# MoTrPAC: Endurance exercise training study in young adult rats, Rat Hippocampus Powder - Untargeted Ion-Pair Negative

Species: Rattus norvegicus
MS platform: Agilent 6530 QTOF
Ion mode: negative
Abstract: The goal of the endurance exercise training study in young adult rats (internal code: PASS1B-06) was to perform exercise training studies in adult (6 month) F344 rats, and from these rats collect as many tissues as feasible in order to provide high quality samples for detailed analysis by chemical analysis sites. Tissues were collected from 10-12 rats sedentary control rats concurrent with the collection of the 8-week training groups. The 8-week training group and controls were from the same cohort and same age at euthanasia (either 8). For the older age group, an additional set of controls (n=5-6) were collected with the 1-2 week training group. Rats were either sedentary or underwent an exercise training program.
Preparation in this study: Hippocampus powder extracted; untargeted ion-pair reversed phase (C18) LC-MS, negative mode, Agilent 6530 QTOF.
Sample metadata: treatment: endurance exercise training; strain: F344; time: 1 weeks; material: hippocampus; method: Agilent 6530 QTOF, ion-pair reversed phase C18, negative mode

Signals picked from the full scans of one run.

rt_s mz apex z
848 1161.057 1.8e3 -
848 1139.049 1.7e3 -
848 407.265 1.6e3 -
848 1141.054 1.6e3 -
848 1105.052 1.6e3 1
848 1153.054 1.6e3 -
848 1049.041 1.6e3 1
848 919.032 1.3e3 -
848 1043.050 1.2e3 -
848 1027.043 1.2e3 -
849 1151.053 1.8e3 -
849 1108.065 1.6e3 -
849 985.036 1.4e3 -
849 1171.043 1.4e3 -
849 1192.070 1.3e3 -
849 1020.063 1.3e3 -
849 1134.058 1.3e3 -
849 112.984 1.2e3 -
849 995.037 1.2e3 -
850 1055.023 1.6e3 -
850 973.009 1.1e3 -
851 826.786 4.1e3 -
851 468.285 2.1e3 -
851 1165.055 1.9e3 -
851 1181.057 1.8e3 -
851 1089.039 1.8e3 -
851 1120.059 1.7e3 -
851 1110.057 1.6e3 1
851 1169.053 1.5e3 -
851 1059.044 1.5e3 -
851 1094.069 1.3e3 -
851 987.007 1.3e3 -
851 963.036 1.2e3 1
851 1028.066 1.1e3 -
851 1180.078 1.1e3 -
851 1001.036 1.1e3 -
851 511.017 9.8e2 -
851 930.050 9.6e2 -
851 992.059 9.6e2 -
852 1121.044 2.1e3 -
852 1090.063 1.9e3 -
852 1149.050 1.9e3 -
852 1157.054 1.8e3 -
852 1099.050 1.6e3 1
852 1065.041 1.5e3 -
852 1184.065 1.4e3 -
852 1192.051 1.4e3 -
852 1029.041 1.4e3 -
852 931.033 1.2e3 -
852 1015.030 1.2e3 -
852 1078.067 1.1e3 -
852 945.018 9.6e2 -
852 1009.055 9.6e2 -
853 1064.056 2.0e3 -
853 573.313 1.8e3 -
853 1101.047 1.8e3 -
853 1142.064 1.6e3 -
853 1155.053 1.6e3 1
853 1047.043 1.6e3 -
853 1115.050 1.4e3 1
853 1057.045 1.4e3 -
853 1022.054 1.1e3 -
854 1104.044 1.6e3 -
854 1109.023 1.6e3 -
854 966.028 1.1e3 -
855 1095.017 1.8e3 -
855 1025.031 1.6e3 -
855 1031.018 1.5e3 -
855 1029.014 1.4e3 -
855 967.007 1.1e3 -
856 654.419 4.6e3 -
856 467.287 3.1e3 -
856 739.398 2.2e3 -
856 472.261 1.8e3 -
856 1194.068 1.7e3 1
856 1074.044 1.7e3 -
856 1016.046 1.7e3 -
856 717.416 1.6e3 -
856 1004.043 1.6e3 -
856 1107.045 1.6e3 -
856 1035.045 1.5e3 -
856 1093.052 1.5e3 -
856 1055.040 1.5e3 -
856 1067.041 1.5e3 -
856 1021.043 1.5e3 -
856 991.034 1.4e3 -
856 1044.048 1.4e3 1
856 941.138 1.3e3 -
856 989.026 1.2e3 -
856 225.186 1.1e3 -
856 771.188 1.0e3 -
856 415.354 1.0e3 -
856 971.038 9.9e2 -
857 1136.062 1.8e3 -
857 1035.023 1.3e3 -
857 969.016 1.2e3 -
857 940.024 1.2e3 -
858 1161.040 2.0e3 -
858 1098.058 1.9e3 -
858 1133.051 1.9e3 -
858 1129.053 1.9e3 -
858 1095.048 1.8e3 1
858 1056.056 1.8e3 -
858 1145.047 1.8e3 -
858 1163.056 1.7e3 1
858 1154.063 1.7e3 -
858 1087.045 1.7e3 -
858 1185.056 1.7e3 -
858 1122.063 1.7e3 -
858 1109.047 1.7e3 1
858 1183.049 1.6e3 -
858 1113.051 1.6e3 1
858 961.036 1.5e3 -
858 892.013 1.4e3 -
858 1002.048 1.4e3 -
858 686.209 1.4e3 -
858 954.045 1.4e3 -
858 968.037 1.3e3 -
858 1053.018 1.3e3 -
858 1013.036 1.2e3 -
858 1052.048 1.2e3 -
858 975.029 9.9e2 -
859 996.741 4.6e3 -
859 389.309 3.2e3 -
859 1123.029 2.8e3 -
859 544.281 2.6e3 1
859 1147.051 2.3e3 -
859 1102.055 1.9e3 -
859 1188.066 1.8e3 -
859 1076.058 1.8e3 -
859 1171.059 1.8e3 -
859 1143.058 1.7e3 -
859 1152.071 1.7e3 -
859 1048.044 1.6e3 -
859 1150.061 1.6e3 -
859 1086.062 1.5e3 -
859 1070.048 1.5e3 -
859 1010.039 1.4e3 -
859 1079.035 1.4e3 -
859 990.028 1.3e3 -
859 970.044 1.1e3 -
859 959.038 1.1e3 -
859 469.282 1.0e3 -
859 390.000 9.9e2 -
860 484.277 3.6e3 1
860 1119.048 1.8e3 1
860 1148.070 1.8e3 -
860 1179.058 1.8e3 -
860 1160.059 1.7e3 -
860 1068.060 1.6e3 -
860 1190.060 1.6e3 1
860 1157.025 1.6e3 -
860 1058.033 1.5e3 -
860 998.045 1.5e3 -
860 1023.040 1.4e3 -
860 1008.043 1.4e3 -
860 1020.042 1.3e3 -
860 556.281 1.2e3 -
860 920.024 1.0e3 -
861 1180.045 1.8e3 -
861 1137.042 1.6e3 -
861 974.024 1.5e3 -
861 1061.015 1.4e3 -
861 1066.040 1.3e3 -
861 1031.045 1.2e3 -
862 1041.043 2.8e3 1
862 966.009 2.2e3 -
862 1142.029 1.9e3 -
862 1126.053 1.7e3 -
862 962.023 1.3e3 -
862 941.025 9.6e2 -
863 471.252 3.4e3 1
863 1151.019 2.0e3 1
863 1170.046 2.0e3 -
863 1100.031 1.9e3 -
863 1175.026 1.8e3 -
863 1154.032 1.7e3 -
863 1134.031 1.7e3 -
863 1008.014 1.7e3 -
863 1195.040 1.7e3 -
863 1087.019 1.6e3 -
863 1143.013 1.5e3 -
863 1158.034 1.5e3 -
863 1059.021 1.4e3 -
863 999.006 1.2e3 -
863 958.018 1.0e3 -
863 893.988 9.8e2 -
863 724.023 9.7e2 -
864 891.978 3.3e3 -
864 1172.035 2.0e3 -
864 1108.046 1.9e3 -
864 1106.024 1.8e3 1
864 1046.018 1.8e3 1
864 1144.042 1.8e3 -
864 1010.025 1.7e3 -
864 1196.027 1.7e3 -
864 1116.023 1.6e3 -
864 1139.015 1.6e3 -
864 1179.013 1.6e3 -
864 1020.018 1.5e3 -
